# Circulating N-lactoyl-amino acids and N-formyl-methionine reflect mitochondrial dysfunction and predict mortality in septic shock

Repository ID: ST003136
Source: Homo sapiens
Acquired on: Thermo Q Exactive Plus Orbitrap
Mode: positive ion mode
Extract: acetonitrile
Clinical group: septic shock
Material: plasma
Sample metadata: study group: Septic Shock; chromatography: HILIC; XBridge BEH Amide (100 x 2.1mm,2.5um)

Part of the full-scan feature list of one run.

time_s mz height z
84 151.111 2.8e5 -
84 97.040 2.0e5 -
84 101.071 1.7e5 -
87 74.096 1.0e6 -
87 122.060 2.1e5 -
87 141.091 1.7e5 -
87 87.055 1.3e5 -
88 283.107 9.8e5 -
88 88.076 8.8e5 -
88 284.115 8.2e5 -
88 172.133 7.2e5 -
88 142.123 7.0e5 -
88 300.134 5.7e5 -
88 130.086 5.1e5 -
88 109.101 4.3e5 -
88 279.159 4.2e5 -
88 83.085 3.6e5 -
88 155.107 2.9e5 -
88 171.149 2.3e5 -
88 115.075 2.2e5 -
88 123.117 2.0e5 -
88 111.080 1.9e5 -
88 128.107 1.8e5 -
88 96.044 1.8e5 -
88 136.076 1.6e5 -
88 153.091 1.1e5 -
89 87.397 9.8e5 -
89 790.574 9.7e5 -
89 848.650 7.7e5 1
89 583.254 6.9e5 -
89 876.682 3.8e5 -
89 131.106 3.0e5 -
89 118.086 2.9e5 -
90 90.176 1.1e6 -
90 205.097 9.5e5 -
90 226.099 8.8e5 -
90 804.551 7.7e5 -
90 796.582 6.6e5 -
90 797.586 6.1e5 -
90 209.073 5.2e5 -
90 850.666 5.0e5 -
90 89.952 4.9e5 -
90 89.728 4.8e5 -
90 748.525 3.9e5 -
90 156.138 3.7e5 -
90 86.096 3.5e5 -
90 325.248 3.4e5 -
90 117.091 3.4e5 -
90 136.021 3.1e5 -
92 125.000 1.0e6 -
92 87.286 1.0e6 -
92 490.204 7.7e5 -
92 764.521 6.2e5 1
92 750.541 5.2e5 -
92 798.595 5.1e5 -
92 156.077 4.9e5 -
92 86.949 4.1e5 -
92 90.289 2.4e5 -
93 774.597 9.3e5 -
93 213.098 8.3e5 -
93 716.557 8.2e5 -
93 83.060 7.5e5 -
93 98.984 7.5e5 -
93 770.565 6.6e5 1
93 754.536 5.8e5 -
93 84.730 3.9e5 -
93 84.060 3.8e5 -
93 766.538 3.3e5 -
93 114.029 3.2e5 -
93 724.526 2.2e5 -
94 81.393 1.1e6 -
94 129.042 1.1e6 -
94 95.060 3.8e5 -
94 740.521 3.4e5 -
94 87.733 2.4e5 -
95 172.107 9.6e5 -
95 704.522 9.2e5 1
95 718.537 9.1e5 1
95 742.538 5.3e5 -
95 87.622 5.2e5 -
95 816.622 3.8e5 -
95 125.071 3.0e5 -
95 752.558 2.0e5 -
96 84.282 7.6e5 -
96 196.084 6.3e5 -
96 421.167 5.8e5 -
96 200.066 5.1e5 -
96 775.601 4.9e5 -
96 239.164 3.8e5 -
96 720.551 3.6e5 -
96 81.617 3.1e5 -
96 159.101 2.8e5 -
96 298.347 2.7e5 -
96 547.218 2.1e5 -
96 286.126 2.0e5 -
97 447.310 1.1e6 1
97 550.340 1.0e6 -
97 904.589 1.0e6 -
97 422.326 1.0e6 -
97 774.562 9.2e5 -
